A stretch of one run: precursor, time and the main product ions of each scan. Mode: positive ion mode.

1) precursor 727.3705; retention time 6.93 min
159.067 ... 2 | 182.105 ... 6 | 198.102 ... 3 | 199.109 ... 18 | 326.148 ... 2 | 344.161 ... 3 | 436.229 ... 2 | 453.227 ... 18 | 454.234 ... 100 | 455.236 ... 26 | 456.239 ... 5

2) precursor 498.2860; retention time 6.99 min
196.111 ... 11 | 197.118 ... 100 | 198.122 ... 14 | 225.150 ... 8

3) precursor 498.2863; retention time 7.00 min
183.101 ... 2 | 196.111 ... 14 | 197.118 ... 100 | 198.122 ... 15 | 211.133 ... 8 | 225.151 ... 6

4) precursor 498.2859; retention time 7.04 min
196.112 ... 5 | 197.118 ... 46 | 198.122 ... 7 | 210.128 ... 7 | 211.134 ... 100 | 212.137 ... 18 | 483.262 ... 2 | 498.285 ... 33

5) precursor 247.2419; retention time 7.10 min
93.071 ... 4 | 113.059 ... 2 | 122.103 ... 2 | 135.117 ... 5 | 146.059 ... 8 | 155.081 ... 2 | 157.077 ... 2 | 177.079 ... 3 | 178.091 ... 2 | 182.098 ... 7 | 195.100 ... 2 | 196.111 ... 37 | 197.117 ... 100 | 198.121 ... 14 | 199.125 ... 2 | 210.127 ... 3 | 211.136 ... 15 | 214.085 ... 2

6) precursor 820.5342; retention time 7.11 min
197.122 ... 3 | 210.128 ... 8 | 211.135 ... 19 | 212.138 ... 6 | 323.257 ... 2 | 333.239 ... 2 | 497.284 ... 4 | 498.283 ... 16 | 499.302 ... 8 | 519.264 ... 12 | 520.268 ... 100 | 521.271 ... 29 | 522.274 ... 6

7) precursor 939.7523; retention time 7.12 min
97.106 ... 5 | 110.071 ... 6 | 201.127 ... 8 | 217.043 ... 4 | 339.218 ... 17 | 357.229 ... 28 | 358.238 ... 6 | 375.242 ... 29 | 376.244 ... 7 | 409.847 ... 5 | 456.872 ... 5 | 499.318 ... 8 | 503.270 ... 4 | 638.396 ... 5 | 639.487 ... 100 | 640.491 ... 34 | 641.321 ... 5 | 685.892 ... 5 | 818.909 ... 4 | 830.418 ... 5 | 876.096 ... 5 | 897.321 ... 5

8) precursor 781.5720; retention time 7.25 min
86.097 ... 4 | 136.076 ... 26 | 165.054 ... 37 | 165.097 ... 5 | 166.059 ... 5 | 182.081 ... 100 | 183.101 ... 5 | 197.119 ... 8 | 203.084 ... 4 | 245.225 ... 6 | 263.234 ... 4 | 321.242 ... 8 | 355.223 ... 6 | 398.302 ... 6 | 444.306 ... 8 | 455.147 ... 8 | 482.258 ... 8 | 483.263 ... 5 | 486.250 ... 5 | 489.367 ... 10 | 762.491 ... 11 | 763.497 ... 9

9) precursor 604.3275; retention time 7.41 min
166.051 ... 1 | 221.118 ... 1 | 272.115 ... 5 | 302.155 ... 8 | 302.249 ... 5 | 303.160 ... 32 | 304.167 ... 8 | 305.171 ... 2 | 307.221 ... 1 | 316.168 ... 5 | 317.175 ... 27 | 318.183 ... 10 | 319.181 ... 2 | 322.272 ... 9 | 323.268 ... 3 | 326.242 ... 3 | 396.246 ... 1 | 572.303 ... 3 | 573.303 ... 2 | 589.304 ... 6 | 590.318 ... 1 | 604.326 ... 100

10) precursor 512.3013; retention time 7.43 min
196.111 ... 4 | 197.118 ... 32 | 198.122 ... 4 | 210.128 ... 9 | 211.134 ... 100 | 212.138 ... 15 | 239.165 ... 5 | 512.301 ... 26

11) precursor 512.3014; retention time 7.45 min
196.112 ... 6 | 197.118 ... 35 | 198.122 ... 4 | 210.128 ... 14 | 211.134 ... 100 | 212.137 ... 15 | 239.165 ... 5 | 512.301 ... 22

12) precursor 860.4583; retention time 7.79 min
210.128 ... 11 | 211.134 ... 100 | 212.137 ... 15 | 587.322 ... 7 | 588.324 ... 2 | 860.455 ... 3

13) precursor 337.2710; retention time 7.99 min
131.001 ... 41 | 140.985 ... 64 | 142.978 ... 26 | 142.999 ... 23 | 146.993 ... 26 | 149.009 ... 40 | 151.005 ... 24 | 155.001 ... 23 | 157.014 ... 23 | 161.013 ... 31 | 163.006 ... 23 | 167.002 ... 32 | 168.979 ... 26 | 170.995 ... 60 | 172.989 ... 25 | 174.990 ... 58 | 176.987 ... 25 | 185.009 ... 67 | 189.006 ... 100 | 191.000 ... 24 | 203.022 ... 40 | 337.269 ... 70

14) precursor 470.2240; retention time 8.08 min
107.079 ... 6 | 120.078 ... 9 | 146.060 ... 35 | 148.979 ... 8 | 151.112 ... 6 | 159.093 ... 28 | 160.074 ... 12 | 170.064 ... 11 | 183.100 ... 20 | 188.073 ... 100 | 189.076 ... 10 | 197.116 ... 11 | 205.100 ... 12 | 211.056 ... 8 | 211.131 ... 15 | 223.099 ... 8 | 239.079 ... 6 | 270.869 ... 6 | 352.716 ... 6 | 364.051 ... 8 | 364.215 ... 7 | 426.229 ... 6

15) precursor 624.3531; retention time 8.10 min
211.134 ... 16 | 212.138 ... 3 | 393.970 ... 5 | 413.978 ... 3 | 415.971 ... 2 | 455.986 ... 3 | 475.993 ... 4 | 477.990 ... 6 | 540.007 ... 16 | 541.009 ... 3 | 558.017 ... 5 | 622.029 ... 100

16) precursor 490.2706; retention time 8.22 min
196.109 ... 5 | 197.118 ... 9 | 198.122 ... 2 | 210.128 ... 13 | 211.134 ... 100 | 212.137 ... 12 | 221.115 ... 3 | 274.146 ... 2 | 346.188 ... 3 | 353.702 ... 8 | 354.201 ... 4 | 412.174 ... 3 | 436.252 ... 4

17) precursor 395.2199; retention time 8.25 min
116.983 ... 29 | 131.000 ... 28 | 145.015 ... 23 | 148.962 ... 37 | 156.979 ... 29 | 157.016 ... 27 | 158.994 ... 24 | 161.010 ... 28 | 170.995 ... 32 | 172.993 ... 25 | 173.010 ... 40 | 174.989 ... 100 | 176.986 ... 30 | 177.008 ... 27 | 181.053 ... 18 | 185.011 ... 35 | 189.006 ... 92 | 191.002 ... 36 | 199.029 ... 33 | 203.021 ... 19 | 327.161 ... 19 | 367.195 ... 17

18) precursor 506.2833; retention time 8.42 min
196.112 ... 3 | 197.117 ... 40 | 198.123 ... 10 | 210.125 ... 15 | 211.133 ... 100 | 212.136 ... 16 | 496.269 ... 16 | 497.272 ... 5

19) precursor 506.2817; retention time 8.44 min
117.072 ... 2 | 189.008 ... 2 | 195.105 ... 5 | 196.112 ... 5 | 197.118 ... 37 | 198.120 ... 7 | 210.126 ... 25 | 211.133 ... 100 | 212.137 ... 10 | 487.380 ... 2 | 496.272 ... 14 | 497.274 ... 4 | 503.361 ... 3

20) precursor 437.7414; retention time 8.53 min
196.110 ... 3 | 207.100 ... 4 | 210.127 ... 10 | 211.134 ... 100 | 212.137 ... 15 | 234.091 ... 4 | 235.098 ... 56 | 236.100 ... 9 | 237.111 ... 3 | 345.171 ... 2 | 380.148 ... 3

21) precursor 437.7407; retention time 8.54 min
195.102 ... 3 | 207.103 ... 5 | 210.127 ... 14 | 211.133 ... 100 | 212.137 ... 24 | 234.091 ... 8 | 235.098 ... 57 | 236.101 ... 11 | 237.115 ... 4 | 345.171 ... 3 | 380.150 ... 4

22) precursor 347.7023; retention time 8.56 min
109.101 ... 2 | 154.082 ... 2 | 181.083 ... 4 | 182.105 ... 3 | 185.114 ... 2 | 194.094 ... 2 | 196.111 ... 34 | 197.117 ... 100 | 198.121 ... 15 | 203.893 ... 2 | 210.129 ... 20 | 211.134 ... 47 | 212.135 ... 11 | 248.891 ... 2 | 254.138 ... 3 | 263.079 ... 2 | 313.178 ... 2 | 314.179 ... 2 | 340.186 ... 3

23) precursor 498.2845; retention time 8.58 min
137.082 ... 4 | 143.070 ... 3 | 162.094 ... 3 | 169.107 ... 4 | 174.987 ... 3 | 175.016 ... 4 | 192.102 ... 7 | 209.120 ... 3 | 210.127 ... 13 | 211.134 ... 100 | 212.137 ... 16 | 214.940 ... 4 | 234.082 ... 3 | 236.055 ... 3 | 264.943 ... 5 | 335.211 ... 42 | 336.208 ... 4 | 356.269 ... 3 | 412.171 ... 4 | 439.266 ... 3 | 450.507 ... 3 | 477.839 ... 5

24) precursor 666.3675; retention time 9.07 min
211.139 ... 5 | 215.144 ... 8 | 223.051 ... 15 | 271.205 ... 12 | 272.210 ... 4 | 279.115 ... 22 | 297.126 ... 6 | 321.030 ... 4 | 335.178 ... 16 | 336.177 ... 6 | 377.094 ... 5 | 433.151 ... 17 | 453.124 ... 18 | 454.123 ... 5 | 509.187 ... 47 | 510.190 ... 16 | 565.249 ... 18 | 605.273 ... 5 | 621.309 ... 100 | 622.314 ... 25 | 623.320 ... 7 | 645.305 ... 5

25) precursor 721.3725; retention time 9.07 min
101.072 ... 27 | 102.074 ... 3 | 184.072 ... 5 | 190.132 ... 2 | 203.025 ... 3 | 314.301 ... 4 | 331.178 ... 2 | 612.336 ... 3 | 621.300 ... 2 | 627.172 ... 3 | 667.206 ... 7 | 668.206 ... 4 | 679.229 ... 4 | 683.233 ... 100 | 684.242 ... 25 | 685.235 ... 3 | 699.211 ... 3 | 701.237 ... 4

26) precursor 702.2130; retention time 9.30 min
167.056 ... 18 | 223.066 ... 43 | 224.070 ... 20 | 225.043 ... 26 | 239.088 ... 10 | 263.242 ... 12 | 281.051 ... 31 | 285.007 ... 44 | 297.083 ... 10 | 299.064 ... 84 | 300.064 ... 20 | 303.014 ... 15 | 341.015 ... 22 | 355.070 ... 100 | 356.071 ... 49 | 357.067 ... 17 | 359.027 ... 83 | 360.027 ... 21 | 371.099 ... 19 | 373.082 ... 27 | 374.077 ... 9 | 429.092 ... 32

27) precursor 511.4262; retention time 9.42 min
135.077 ... 8 | 143.103 ... 9 | 161.130 ... 8 | 198.114 ... 8 | 233.201 ... 8 | 260.168 ... 10 | 288.078 ... 11 | 350.182 ... 12 | 356.223 ... 14 | 423.146 ... 8 | 511.423 ... 100

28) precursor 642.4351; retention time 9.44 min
91.063 ... 23 | 95.089 ... 32 | 105.073 ... 100 | 124.090 ... 28 | 129.053 ... 22 | 149.133 ... 21 | 174.095 ... 22 | 177.162 ... 26 | 183.118 ... 25 | 207.122 ... 30 | 211.134 ... 22 | 217.196 ... 23 | 220.104 ... 23 | 221.117 ... 26 | 247.131 ... 40 | 249.144 ... 37 | 250.150 ... 23 | 277.203 ... 23 | 279.167 ... 28 | 385.292 ... 23 | 639.462 ... 76 | 640.451 ... 78

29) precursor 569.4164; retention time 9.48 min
96.049 ... 7 | 119.048 ... 8 | 130.087 ... 7 | 133.064 ... 7 | 177.087 ... 35 | 211.141 ... 8 | 231.957 ... 7 | 240.269 ... 7 | 254.280 ... 16 | 255.283 ... 7 | 264.271 ... 13 | 276.167 ... 20 | 277.174 ... 11 | 282.278 ... 44 | 283.278 ... 27 | 284.296 ... 10 | 300.287 ... 39 | 301.296 ... 13 | 341.284 ... 7 | 567.401 ... 9 | 567.557 ... 13 | 569.413 ... 100

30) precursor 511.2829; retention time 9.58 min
99.051 ... 5 | 142.939 ... 100 | 144.934 ... 4 | 147.114 ... 3 | 149.027 ... 3 | 151.989 ... 4 | 156.029 ... 4 | 182.969 ... 4 | 184.110 ... 3 | 229.196 ... 3 | 262.862 ... 4 | 373.192 ... 4 | 408.915 ... 4

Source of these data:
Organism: Mus musculus
Acquired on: impact
Study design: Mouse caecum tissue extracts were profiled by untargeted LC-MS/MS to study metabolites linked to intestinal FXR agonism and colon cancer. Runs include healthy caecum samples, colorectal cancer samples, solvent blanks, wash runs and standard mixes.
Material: caecum tissue
Method: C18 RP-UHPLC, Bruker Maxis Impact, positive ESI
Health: healthy
Extract: methanol-water (1:1)
Study: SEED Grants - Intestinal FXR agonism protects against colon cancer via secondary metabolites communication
